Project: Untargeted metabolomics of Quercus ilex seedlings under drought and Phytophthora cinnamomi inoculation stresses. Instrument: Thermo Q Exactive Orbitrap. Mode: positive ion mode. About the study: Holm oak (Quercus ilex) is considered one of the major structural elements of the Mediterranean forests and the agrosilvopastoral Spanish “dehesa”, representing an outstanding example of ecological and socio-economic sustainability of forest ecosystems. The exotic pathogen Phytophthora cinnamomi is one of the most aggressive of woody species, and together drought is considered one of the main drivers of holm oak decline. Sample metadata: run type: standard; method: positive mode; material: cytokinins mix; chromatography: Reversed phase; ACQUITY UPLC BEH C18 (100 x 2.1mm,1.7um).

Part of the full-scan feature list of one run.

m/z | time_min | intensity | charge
213.952 | 2.32 | 1.1e5 | -
132.102 | 2.33 | 1.6e5 | -
135.044 | 2.33 | 1.4e5 | -
155.070 | 2.35 | 2.1e5 | -
223.979 | 2.36 | 1.6e5 | -
159.065 | 2.37 | 1.4e5 | -
185.117 | 2.37 | 1.4e5 | -
133.049 | 2.37 | 1.3e5 | -
128.107 | 2.37 | 1.3e5 | -
113.096 | 2.37 | 1.3e5 | -
133.065 | 2.37 | 1.0e5 | -
282.930 | 2.39 | 1.2e5 | -
120.055 | 2.39 | 1.1e5 | -
178.122 | 2.40 | 3.0e5 | -
279.909 | 2.40 | 1.6e5 | -
218.958 | 2.40 | 1.5e5 | -
151.112 | 2.40 | 1.3e5 | -
280.162 | 2.40 | 1.3e5 | -
271.226 | 2.40 | 1.2e5 | -
188.000 | 2.40 | 1.1e5 | -
436.341 | 2.43 | 1.4e5 | -
149.940 | 2.43 | 1.2e5 | -
413.417 | 2.44 | 1.3e5 | -
179.119 | 2.44 | 1.0e5 | -
148.976 | 2.45 | 6.2e5 | -
197.153 | 2.45 | 1.4e5 | -
213.952 | 2.45 | 1.2e5 | -
257.247 | 2.47 | 1.1e5 | -
181.978 | 2.47 | 1.1e5 | -
213.185 | 2.50 | 1.3e5 | -
140.069 | 2.50 | 1.2e5 | -
184.026 | 2.52 | 1.1e5 | -
100.039 | 2.52 | 1.1e5 | -
180.086 | 2.52 | 1.0e5 | -
141.002 | 2.54 | 3.1e5 | -
137.132 | 2.54 | 1.4e5 | -
168.983 | 2.55 | 1.4e5 | -
149.940 | 2.55 | 1.2e5 | -
269.247 | 2.56 | 1.3e5 | -
210.112 | 2.56 | 1.1e5 | -
228.939 | 2.58 | 1.1e5 | -
163.039 | 2.58 | 1.1e5 | -
213.159 | 2.58 | 1.1e5 | -
163.983 | 2.59 | 3.2e5 | -
90.976 | 2.59 | 1.4e5 | -
171.958 | 2.60 | 1.2e5 | -
128.980 | 2.60 | 1.1e5 | -
238.201 | 2.62 | 1.3e5 | -
165.054 | 2.62 | 1.2e5 | -
244.951 | 2.62 | 1.2e5 | -
135.117 | 2.63 | 1.1e5 | -
107.971 | 2.64 | 1.3e5 | -
140.069 | 2.66 | 1.6e5 | -
120.044 | 2.66 | 1.3e5 | -
171.062 | 2.66 | 1.2e5 | -
136.075 | 2.67 | 2.3e5 | -
187.133 | 2.67 | 1.7e5 | -
122.929 | 2.67 | 1.3e5 | -
185.937 | 2.67 | 1.1e5 | -
163.971 | 2.69 | 3.4e5 | -
197.153 | 2.70 | 1.4e5 | -
143.997 | 2.71 | 3.5e5 | -
165.075 | 2.71 | 2.3e5 | -
181.033 | 2.71 | 1.2e5 | -
174.985 | 2.71 | 1.2e5 | -
181.122 | 2.71 | 1.1e5 | -
163.969 | 2.73 | 4.0e5 | -
94.065 | 2.73 | 1.7e5 | -
140.070 | 2.73 | 1.3e5 | -
208.133 | 2.73 | 1.2e5 | -
114.964 | 2.73 | 1.1e5 | -
106.963 | 2.73 | 1.0e5 | -
280.162 | 2.74 | 1.4e5 | -
215.052 | 2.74 | 1.1e5 | -
241.122 | 2.75 | 1.4e5 | -
88.952 | 2.75 | 1.1e5 | -
220.119 | 2.77 | 4.1e5 | -
220.906 | 2.77 | 1.4e5 | -
171.062 | 2.81 | 1.4e5 | -
172.133 | 2.81 | 1.2e5 | -
151.061 | 2.82 | 1.2e6 | -
159.065 | 2.82 | 1.5e5 | -
152.070 | 2.82 | 1.4e5 | -
122.929 | 2.82 | 1.4e5 | -
103.075 | 2.82 | 1.3e5 | -
120.055 | 2.82 | 1.2e5 | -
137.025 | 2.84 | 1.6e5 | -
128.981 | 2.84 | 1.2e5 | -
171.958 | 2.84 | 1.1e5 | -
165.075 | 2.85 | 3.3e5 | -
189.976 | 2.86 | 1.3e5 | -
135.044 | 2.86 | 1.2e5 | -
279.910 | 2.86 | 1.1e5 | -
227.974 | 2.88 | 1.4e5 | -
213.185 | 2.88 | 1.3e5 | -
127.075 | 2.89 | 4.4e5 | -
192.138 | 2.90 | 3.3e5 | -
144.948 | 2.90 | 1.4e5 | -
169.050 | 2.90 | 1.3e5 | -
136.062 | 2.90 | 1.0e5 | -
100.112 | 2.92 | 1.5e5 | -
163.039 | 2.92 | 1.4e5 | -
232.973 | 2.92 | 1.2e5 | -
179.119 | 2.92 | 1.2e5 | -
90.976 | 2.93 | 2.3e5 | -
86.993 | 2.93 | 1.4e5 | -
153.948 | 2.94 | 1.2e5 | -
135.044 | 2.96 | 1.2e5 | -
180.159 | 2.96 | 1.2e5 | -
157.083 | 2.97 | 1.0e6 | -
203.016 | 2.97 | 2.6e5 | -
135.101 | 2.97 | 2.0e5 | -
188.000 | 2.97 | 1.7e5 | -
152.128 | 2.97 | 1.6e5 | -
188.007 | 2.97 | 1.2e5 | -
107.052 | 2.97 | 1.2e5 | -
84.044 | 2.98 | 1.1e5 | -
163.983 | 3.00 | 3.1e5 | -
266.934 | 3.00 | 1.5e5 | -
108.081 | 3.01 | 1.7e5 | -
185.117 | 3.01 | 1.5e5 | -
97.039 | 3.01 | 1.4e5 | -
168.979 | 3.03 | 1.9e5 | -
308.899 | 3.03 | 1.3e5 | -
174.985 | 3.04 | 1.3e5 | -
117.971 | 3.05 | 5.2e5 | -
141.002 | 3.05 | 4.2e5 | -
427.432 | 3.05 | 3.4e5 | -
102.947 | 3.05 | 3.1e5 | -
120.020 | 3.05 | 2.3e5 | -
204.008 | 3.05 | 1.7e5 | -
96.044 | 3.07 | 2.4e5 | -
271.909 | 3.07 | 2.0e5 | -
207.966 | 3.07 | 1.9e5 | -
137.096 | 3.07 | 1.8e5 | -
161.001 | 3.07 | 1.8e5 | -
124.039 | 3.08 | 6.8e5 | -
259.964 | 3.08 | 6.0e5 | -
220.090 | 3.08 | 5.9e5 | -
218.104 | 3.08 | 4.1e5 | -
213.959 | 3.08 | 3.8e5 | -
158.963 | 3.08 | 3.2e5 | -
264.126 | 3.08 | 2.7e5 | -
340.077 | 3.08 | 2.5e5 | -
203.106 | 3.08 | 2.1e5 | -
228.939 | 3.08 | 2.1e5 | -
120.044 | 3.08 | 2.0e5 | -
148.075 | 3.08 | 2.0e5 | -
158.081 | 3.08 | 1.7e5 | -
128.980 | 3.08 | 1.6e5 | -
151.061 | 3.08 | 1.5e5 | -
163.979 | 3.09 | 6.8e5 | -
233.958 | 3.09 | 3.5e5 | -
116.994 | 3.09 | 3.3e5 | -
232.973 | 3.09 | 2.7e5 | -
280.904 | 3.09 | 2.1e5 | -
217.032 | 3.09 | 2.0e5 | -
252.918 | 3.09 | 1.8e5 | -
200.092 | 3.09 | 1.6e5 | -
392.287 | 3.09 | 1.5e5 | -
119.035 | 3.11 | 1.2e6 | -
337.198 | 3.11 | 8.4e5 | -
141.091 | 3.11 | 7.6e5 | -
318.096 | 3.11 | 4.8e5 | -
181.083 | 3.11 | 4.6e5 | -
135.053 | 3.11 | 4.4e5 | -
371.159 | 3.11 | 4.1e5 | -
240.180 | 3.11 | 3.7e5 | -
149.069 | 3.11 | 3.5e5 | -
185.081 | 3.11 | 2.9e5 | -
171.102 | 3.11 | 2.4e5 | -
231.159 | 3.11 | 2.1e5 | -
137.046 | 3.11 | 2.0e5 | -
159.101 | 3.11 | 2.0e5 | -
238.201 | 3.11 | 1.9e5 | -
185.153 | 3.11 | 1.6e5 | -
183.921 | 3.11 | 1.3e5 | -
195.123 | 3.12 | 8.6e5 | -
218.540 | 3.12 | 5.7e5 | -
221.713 | 3.12 | 5.2e5 | -
319.036 | 3.12 | 2.8e5 | -
252.159 | 3.12 | 2.4e5 | -
160.953 | 3.12 | 2.2e5 | -
146.060 | 3.12 | 2.1e5 | -
184.989 | 3.12 | 1.6e5 | -
261.953 | 3.13 | 9.0e5 | -
163.984 | 3.13 | 3.7e5 | -
153.007 | 3.13 | 2.5e5 | -
179.070 | 3.13 | 2.2e5 | -
144.065 | 3.13 | 2.1e5 | -
173.961 | 3.13 | 1.8e5 | -
98.987 | 3.13 | 1.8e5 | -
182.902 | 3.13 | 1.3e5 | -
206.140 | 3.15 | 1.0e6 | -
241.954 | 3.15 | 8.4e5 | -
198.985 | 3.15 | 5.6e5 | -
208.155 | 3.15 | 2.4e5 | -
127.112 | 3.15 | 2.0e5 | -
348.857 | 3.15 | 1.8e5 | -
107.049 | 3.15 | 1.7e5 | -
98.961 | 3.15 | 1.6e5 | -
111.023 | 3.16 | 1.3e6 | -
163.971 | 3.16 | 3.7e5 | -
134.039 | 3.16 | 2.0e5 | -
164.977 | 3.17 | 1.2e6 | -
121.966 | 3.17 | 1.6e5 | -
139.039 | 3.20 | 1.6e5 | -
160.977 | 3.20 | 1.5e5 | -
169.050 | 3.21 | 1.3e5 | -
143.997 | 3.23 | 4.0e5 | -
163.969 | 3.23 | 4.0e5 | -
267.170 | 3.23 | 3.3e5 | -
98.981 | 3.23 | 1.8e5 | -
244.951 | 3.23 | 1.2e5 | -
301.141 | 3.23 | 1.2e5 | -
84.044 | 3.23 | 1.2e5 | -
347.849 | 3.23 | 1.1e5 | -
217.104 | 3.25 | 7.3e5 | -
147.014 | 3.25 | 1.9e5 | -
213.159 | 3.25 | 1.3e5 | -
222.135 | 3.27 | 1.3e6 | -
296.135 | 3.27 | 2.4e5 | -
157.083 | 3.28 | 1.0e6 | -
135.101 | 3.28 | 5.4e5 | -
168.013 | 3.28 | 1.0e5 | -
236.114 | 3.30 | 4.1e5 | -
158.081 | 3.31 | 1.5e5 | -
140.070 | 3.31 | 1.3e5 | -
371.101 | 3.32 | 1.8e5 | -
128.019 | 3.34 | 1.5e5 | -
162.958 | 3.34 | 1.3e5 | -
220.906 | 3.34 | 1.2e5 | -
325.915 | 3.34 | 1.2e5 | -
311.936 | 3.35 | 1.6e5 | -
280.162 | 3.35 | 1.3e5 | -
185.006 | 3.37 | 1.5e5 | -
125.071 | 3.37 | 1.3e5 | -
175.025 | 3.38 | 8.1e5 | -
180.086 | 3.38 | 2.0e5 | -
182.936 | 3.38 | 1.6e5 | -
160.016 | 3.38 | 1.2e5 | -
213.184 | 3.39 | 1.2e5 | -
84.044 | 3.39 | 1.2e5 | -
127.075 | 3.41 | 3.7e5 | -
114.091 | 3.42 | 1.4e6 | -
178.995 | 3.42 | 2.5e5 | -
269.247 | 3.42 | 1.4e5 | -
204.008 | 3.42 | 1.4e5 | -
137.132 | 3.42 | 1.3e5 | -
182.902 | 3.42 | 1.2e5 | -
210.112 | 3.42 | 1.2e5 | -
143.997 | 3.43 | 3.7e5 | -
152.007 | 3.43 | 1.4e5 | -
178.992 | 3.43 | 1.3e5 | -
103.075 | 3.43 | 1.1e5 | -
162.076 | 3.45 | 2.9e5 | -
201.148 | 3.46 | 1.2e5 | -
176.982 | 3.50 | 1.4e5 | -
144.981 | 3.51 | 1.7e5 | -
74.068 | 3.51 | 1.3e5 | -
228.939 | 3.51 | 1.1e5 | -
162.959 | 3.51 | 1.0e5 | -
218.023 | 3.53 | 1.5e5 | -
291.907 | 3.53 | 1.1e5 | -
143.997 | 3.54 | 3.6e5 | -
166.988 | 3.54 | 1.7e5 | -
98.987 | 3.54 | 1.7e5 | -
152.070 | 3.54 | 1.4e5 | -
197.153 | 3.54 | 1.2e5 | -
220.906 | 3.54 | 1.2e5 | -
282.930 | 3.54 | 1.1e5 | -
154.955 | 3.56 | 3.5e5 | -
111.055 | 3.56 | 2.0e5 | -
128.070 | 3.56 | 1.8e5 | -
152.008 | 3.56 | 1.7e5 | -
159.065 | 3.56 | 1.6e5 | -
241.122 | 3.56 | 1.4e5 | -
140.070 | 3.56 | 1.4e5 | -
227.127 | 3.58 | 1.0e5 | -
163.983 | 3.60 | 3.3e5 | -
183.086 | 3.60 | 1.9e5 | -
98.987 | 3.60 | 1.7e5 | -
106.979 | 3.60 | 1.3e5 | -
196.012 | 3.60 | 1.2e5 | -
120.055 | 3.60 | 1.1e5 | -
284.206 | 3.61 | 3.8e5 | -
84.044 | 3.61 | 1.2e5 | -
175.032 | 3.61 | 1.2e5 | -
135.101 | 3.61 | 1.2e5 | -
261.130 | 3.62 | 9.1e5 | -
88.968 | 3.62 | 6.1e5 | -
204.008 | 3.62 | 1.6e5 | -
129.955 | 3.62 | 1.2e5 | -
137.132 | 3.62 | 1.1e5 | -
239.148 | 3.64 | 8.6e5 | -
141.002 | 3.64 | 4.0e5 | -
256.175 | 3.65 | 3.9e5 | -
213.185 | 3.68 | 1.2e5 | -
130.050 | 3.68 | 1.1e5 | -
163.971 | 3.69 | 3.8e5 | -
127.075 | 3.72 | 4.0e5 | -
107.085 | 3.72 | 1.1e5 | -
156.102 | 3.73 | 1.9e5 | -
324.216 | 3.76 | 1.5e5 | -
301.141 | 3.76 | 1.4e5 | -
413.266 | 3.77 | 1.3e5 | -
199.938 | 3.77 | 1.2e5 | -
164.990 | 3.77 | 1.2e5 | -
145.086 | 3.79 | 2.3e5 | -
259.147 | 3.79 | 1.5e5 | -
196.961 | 3.79 | 1.5e5 | -
128.070 | 3.79 | 1.4e5 | -
257.959 | 3.79 | 1.3e5 | -
111.117 | 3.80 | 1.1e5 | -
126.981 | 3.80 | 1.0e5 | -
151.112 | 3.81 | 1.3e5 | -
84.044 | 3.81 | 1.3e5 | -
132.102 | 3.83 | 1.5e5 | -
144.102 | 3.83 | 1.2e5 | -
113.096 | 3.83 | 1.2e5 | -
245.063 | 3.84 | 1.6e5 | -
176.988 | 3.84 | 1.3e5 | -
196.012 | 3.84 | 1.3e5 | -
238.928 | 3.84 | 1.3e5 | -
176.982 | 3.84 | 1.2e5 | -
136.075 | 3.85 | 2.1e5 | -
161.029 | 3.85 | 1.2e5 | -
184.988 | 3.85 | 1.2e5 | -
436.341 | 3.85 | 1.0e5 | -
171.033 | 3.87 | 1.1e6 | -
131.162 | 3.88 | 3.1e5 | -
153.054 | 3.89 | 4.8e5 | -
127.075 | 3.89 | 3.5e5 | -
197.153 | 3.89 | 1.5e5 | -
97.039 | 3.89 | 1.4e5 | -
172.133 | 3.89 | 1.3e5 | -
367.269 | 3.89 | 1.2e5 | -
70.980 | 3.89 | 1.2e5 | -
169.085 | 3.91 | 1.3e6 | -
337.163 | 3.91 | 5.2e5 | -
196.012 | 3.91 | 1.2e5 | -
118.990 | 3.91 | 1.0e5 | -
158.027 | 3.92 | 2.3e5 | -
107.085 | 3.92 | 1.2e5 | -
143.996 | 3.93 | 3.9e5 | -
137.132 | 3.93 | 1.0e5 | -
125.060 | 3.95 | 2.9e5 | -
210.097 | 3.95 | 2.8e5 | -
182.902 | 3.95 | 1.3e5 | -
158.117 | 3.96 | 2.3e5 | -
156.102 | 3.97 | 3.6e5 | -
283.175 | 3.99 | 7.0e5 | -
186.968 | 3.99 | 6.6e5 | -
245.985 | 3.99 | 4.5e5 | -
225.956 | 3.99 | 4.2e5 | -
328.233 | 3.99 | 3.2e5 | -
313.924 | 3.99 | 3.1e5 | -
223.997 | 3.99 | 2.9e5 | -
107.028 | 3.99 | 2.3e5 | -
301.205 | 3.99 | 2.1e5 | -
199.938 | 3.99 | 1.7e5 | -
371.101 | 3.99 | 1.6e5 | -
206.953 | 3.99 | 1.6e5 | -
148.002 | 3.99 | 1.3e5 | -
304.929 | 3.99 | 1.3e5 | -
140.070 | 3.99 | 1.3e5 | -
103.131 | 3.99 | 1.1e5 | -
210.018 | 4.00 | 1.1e6 | -
116.984 | 4.00 | 1.1e6 | -
127.075 | 4.00 | 4.0e5 | -
166.988 | 4.00 | 2.3e5 | -
227.127 | 4.00 | 2.0e5 | -
188.000 | 4.00 | 2.0e5 | -
271.909 | 4.00 | 1.9e5 | -
196.154 | 4.00 | 1.8e5 | -
231.011 | 4.00 | 1.8e5 | -
126.042 | 4.00 | 1.4e5 | -
201.148 | 4.00 | 1.3e5 | -
238.070 | 4.01 | 1.3e6 | -
215.079 | 4.01 | 7.5e5 | -
174.032 | 4.01 | 4.8e5 | -
214.554 | 4.01 | 4.1e5 | -
136.061 | 4.01 | 3.9e5 | -
193.143 | 4.01 | 2.8e5 | -
333.166 | 4.01 | 2.7e5 | -
261.185 | 4.01 | 2.3e5 | -
228.232 | 4.01 | 2.1e5 | -
174.985 | 4.01 | 1.8e5 | -
171.062 | 4.01 | 1.6e5 | -
167.070 | 4.01 | 1.5e5 | -
252.159 | 4.01 | 1.4e5 | -
98.961 | 4.01 | 1.3e5 | -
172.032 | 4.03 | 1.1e6 | -
163.956 | 4.03 | 2.1e5 | -
116.995 | 4.03 | 1.9e5 | -
158.003 | 4.03 | 1.6e5 | -
181.122 | 4.03 | 1.6e5 | -
314.180 | 4.03 | 1.5e5 | -
319.136 | 4.03 | 1.2e5 | -
300.201 | 4.04 | 1.2e6 | -
